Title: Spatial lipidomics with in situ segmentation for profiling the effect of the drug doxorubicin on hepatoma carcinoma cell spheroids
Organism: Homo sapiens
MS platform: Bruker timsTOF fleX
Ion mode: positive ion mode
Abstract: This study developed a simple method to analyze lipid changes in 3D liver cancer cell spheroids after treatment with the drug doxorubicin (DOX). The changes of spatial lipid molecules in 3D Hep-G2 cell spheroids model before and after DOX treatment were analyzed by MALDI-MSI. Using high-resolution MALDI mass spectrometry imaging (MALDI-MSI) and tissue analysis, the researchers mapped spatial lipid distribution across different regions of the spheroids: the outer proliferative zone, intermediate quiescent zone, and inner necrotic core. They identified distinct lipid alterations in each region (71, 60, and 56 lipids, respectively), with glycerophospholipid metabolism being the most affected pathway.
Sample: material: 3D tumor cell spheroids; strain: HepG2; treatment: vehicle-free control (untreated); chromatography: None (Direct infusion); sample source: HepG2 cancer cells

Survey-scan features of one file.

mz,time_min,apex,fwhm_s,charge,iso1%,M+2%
361.967,2.95,1.2e4,1,1,39,8
357.973,2.95,7.3e3,0,1,24,15
333.014,2.95,5.3e3,1,1,16,4
301.067,2.97,5.1e3,1,1,17,-
425.121,2.97,9.3e3,1,1,15,4
283.057,2.97,9.5e3,1,1,26,-
457.014,2.99,6.4e3,0,-,-,-
184.070,2.99,2.4e4,0,1,6,-
361.967,2.99,9.1e3,0,1,33,6
732.544,2.99,6.7e3,0,-,-,-
760.575,2.99,6.2e3,0,1,43,12
357.973,2.99,5.6e3,0,1,24,17
273.035,3.00,2.7e4,0,1,17,-
184.070,3.00,2.4e4,0,-,-,-
433.233,3.00,4.9e3,0,1,33,10
395.110,3.01,2.0e4,1,1,16,-
261.084,3.01,4.8e3,1,-,-,-
184.070,3.03,2.4e4,1,1,5,1
732.544,3.03,1.1e4,1,1,48,18
758.560,3.03,5.6e3,1,1,44,-
786.591,3.03,5.1e3,1,1,50,17
760.575,3.03,9.6e3,1,1,47,12
361.967,3.03,1.2e4,1,1,38,6
357.972,3.03,5.8e3,1,1,29,22
333.014,3.03,5.6e3,1,1,21,-
433.233,3.04,5.6e3,1,-,-,-
425.121,3.06,6.7e3,0,1,15,-
283.056,3.06,8.0e3,1,1,28,-
457.013,3.07,6.9e3,0,-,-,-
381.813,3.07,2.0e4,0,-,-,-
495.708,3.07,1.6e4,0,-,-,-
360.701,3.07,1.2e4,0,-,-,-
246.806,3.07,9.4e3,0,-,-,-
364.810,3.07,7.6e3,0,-,-,-
610.610,3.07,7.3e3,0,1,10,-
494.715,3.07,5.8e3,0,-,-,-
203.049,3.08,4.9e3,0,1,8,-
273.036,3.08,2.5e4,0,1,15,-
184.070,3.08,1.9e4,0,-,-,-
273.035,3.09,2.5e4,0,1,17,-
184.070,3.09,2.1e4,0,1,6,-
361.967,3.09,5.8e3,0,-,-,-
732.544,3.09,6.0e3,1,1,49,24
760.575,3.09,5.9e3,0,1,47,15
366.104,3.11,1.7e4,1,1,23,-
261.084,3.11,5.3e3,1,1,12,7
760.574,3.11,6.2e3,1,1,41,12
184.070,3.11,2.1e4,1,1,6,-
732.544,3.11,6.9e3,1,1,42,21
273.035,3.12,2.6e4,1,1,18,-
361.967,3.12,9.1e3,1,1,34,8
273.035,3.14,1.1e4,0,-,-,-
184.070,3.14,4.6e3,0,-,-,-
425.121,3.14,6.1e3,1,-,-,-
273.035,3.15,1.1e4,0,1,18,-
283.056,3.15,1.1e4,0,1,27,-
184.070,3.15,4.7e3,1,-,-,-
425.121,3.15,7.8e3,1,1,16,-
261.084,3.16,5.2e3,1,1,10,8
283.065,3.16,4.8e3,1,-,-,-
457.013,3.16,8.0e3,0,-,-,-
273.035,3.17,2.2e4,1,1,14,3
247.084,3.17,4.9e3,0,1,15,-
357.973,3.17,4.8e3,1,1,30,14
361.967,3.18,5.4e3,1,-,-,-
184.070,3.18,1.6e4,1,-,-,-
732.544,3.18,6.0e3,1,1,45,20
760.575,3.18,5.6e3,1,1,46,15
395.111,3.19,2.2e4,1,1,14,4
366.104,3.19,1.6e4,1,-,-,-
261.084,3.19,4.7e3,1,-,-,-
184.070,3.20,1.3e4,1,-,-,-
732.544,3.20,6.5e3,0,1,46,24
760.574,3.20,6.4e3,1,1,41,13
184.070,3.21,2.1e4,1,1,7,-
361.967,3.21,7.1e3,1,-,-,-
333.014,3.21,5.2e3,1,1,14,6
433.233,3.21,5.6e3,1,1,41,-
239.102,3.22,4.8e3,1,-,-,-
425.121,3.24,5.9e3,1,1,20,-
283.056,3.24,7.4e3,0,1,32,-
184.070,3.24,4.9e3,1,-,-,-
261.084,3.25,4.7e3,1,1,13,8
732.544,3.26,8.7e3,1,-,-,-
760.575,3.26,8.0e3,1,-,-,-
496.715,3.26,1.4e4,0,-,-,-
495.708,3.26,4.7e3,0,-,-,-
382.820,3.26,1.3e4,0,-,-,-
381.813,3.26,8.4e3,0,-,-,-
357.973,3.27,5.2e3,1,1,26,14
184.070,3.27,2.0e4,1,1,6,1
361.967,3.27,7.6e3,1,1,35,6
283.056,3.27,6.5e3,1,1,26,-
433.233,3.27,5.2e3,1,1,30,11
247.085,3.27,5.1e3,1,1,15,-
395.111,3.28,2.6e4,1,1,16,4
184.070,3.29,1.3e4,1,-,-,-
261.084,3.29,4.9e3,2,-,-,-
732.544,3.30,5.1e3,1,1,46,27
760.575,3.30,4.7e3,1,1,45,14
184.070,3.31,1.1e4,1,-,-,-
273.035,3.31,2.1e4,0,1,17,2
361.967,3.31,8.8e3,1,1,39,9
357.972,3.31,5.5e3,0,1,24,18
425.121,3.33,6.3e3,2,1,17,5
261.084,3.34,4.9e3,3,1,11,6
361.967,3.35,8.2e3,0,-,-,-
732.544,3.36,1.4e4,1,-,-,-
760.575,3.36,1.4e4,1,1,43,13
758.559,3.36,6.3e3,1,1,47,-
786.590,3.36,6.3e3,1,1,57,26
706.529,3.36,6.0e3,1,-,-,-
273.036,3.36,2.5e4,1,1,16,-
184.070,3.36,2.3e4,1,1,7,-
733.548,3.37,4.7e3,1,-,-,-
283.057,3.37,5.1e3,0,1,30,-
395.111,3.38,2.1e4,1,1,15,4
457.013,3.38,5.2e3,0,1,15,-
273.036,3.38,1.5e4,0,1,16,-
732.544,3.39,5.6e3,1,1,38,21
760.575,3.39,5.0e3,1,1,53,11
184.070,3.39,1.9e4,0,-,-,-
361.967,3.40,9.9e3,0,1,30,8
357.973,3.40,6.1e3,0,1,27,16
247.084,3.40,4.6e3,0,1,20,-
396.114,3.42,6.3e3,2,-,-,-
425.121,3.43,6.0e3,2,1,16,-
366.104,3.43,1.9e4,2,-,-,-
760.575,3.45,1.2e4,1,-,-,-
758.560,3.45,5.8e3,1,1,51,-
786.591,3.45,5.7e3,1,1,50,-
706.529,3.45,4.7e3,1,1,44,-
273.036,3.46,1.2e4,1,1,16,2
184.070,3.46,1.9e4,1,-,-,-
732.544,3.46,1.2e4,1,1,46,24
761.578,3.46,5.3e3,1,1,31,8
782.557,3.46,7.1e3,1,1,46,25
733.548,3.47,4.8e3,0,-,-,-
283.066,3.48,6.0e3,1,-,-,-
261.084,3.48,6.0e3,1,1,14,5
382.821,3.48,1.2e4,0,-,-,-
457.014,3.48,4.9e3,0,-,-,-
433.233,3.49,8.5e3,1,1,34,-
184.070,3.49,2.7e4,0,1,7,-
732.545,3.49,9.6e3,1,1,42,26
760.575,3.49,8.8e3,1,1,43,12
758.560,3.49,4.6e3,1,1,49,-
786.591,3.49,4.6e3,1,1,43,-
361.967,3.50,1.1e4,1,-,-,-
357.973,3.50,6.8e3,0,1,22,14
333.014,3.50,4.9e3,1,1,13,-
425.121,3.52,6.4e3,1,1,17,-
273.035,3.52,1.4e4,0,1,14,-
457.013,3.52,5.4e3,0,-,-,-
273.035,3.55,1.7e4,1,-,-,-
786.591,3.55,5.2e3,1,1,49,-
361.967,3.55,5.1e3,1,-,-,-
732.544,3.55,9.9e3,1,1,50,-
760.575,3.56,1.1e4,1,-,-,-
758.559,3.56,5.0e3,1,1,43,-
782.557,3.56,5.4e3,1,1,46,-
761.579,3.56,5.2e3,1,-,-,-
732.544,3.57,8.7e3,2,1,43,-
786.591,3.57,4.7e3,2,1,47,-
457.014,3.58,7.3e3,0,-,-,-
184.070,3.58,1.9e4,2,1,6,-
395.111,3.59,1.2e4,1,1,16,5
357.973,3.59,7.2e3,0,1,27,13
361.967,3.59,1.1e4,1,1,36,8
433.233,3.59,6.0e3,0,1,38,-
273.035,3.60,1.9e4,0,1,17,-
184.070,3.60,1.1e4,0,-,-,-
425.121,3.62,5.6e3,1,1,15,-
457.014,3.62,5.8e3,0,1,13,-
381.813,3.63,2.5e4,0,-,-,-
273.036,3.63,2.2e4,0,1,17,-
495.708,3.63,1.6e4,0,-,-,-
246.806,3.63,1.0e4,0,-,-,-
364.810,3.63,8.7e3,0,-,-,-
250.915,3.63,6.0e3,0,-,-,-
283.057,3.63,5.5e3,1,-,-,-
732.544,3.64,5.3e3,1,1,49,20
760.575,3.64,4.9e3,1,1,50,14
184.070,3.66,2.7e4,1,1,7,-
273.035,3.66,1.3e4,1,1,16,-
361.967,3.66,4.7e3,1,-,-,-
760.575,3.66,1.4e4,1,1,49,13
732.544,3.66,1.1e4,1,1,48,29
786.590,3.66,6.7e3,1,1,48,-
706.529,3.66,6.0e3,1,1,43,9
782.557,3.66,5.8e3,1,1,48,-
758.559,3.66,5.3e3,1,1,47,-
184.070,3.68,1.9e4,1,-,-,-
760.575,3.68,1.3e4,1,1,47,12
732.544,3.68,1.2e4,0,1,45,24
786.590,3.68,7.1e3,0,1,49,-
758.559,3.68,6.5e3,1,1,52,-
395.111,3.69,1.3e4,1,1,16,3
273.035,3.70,1.4e4,0,1,18,-
361.967,3.70,6.1e3,0,1,34,8
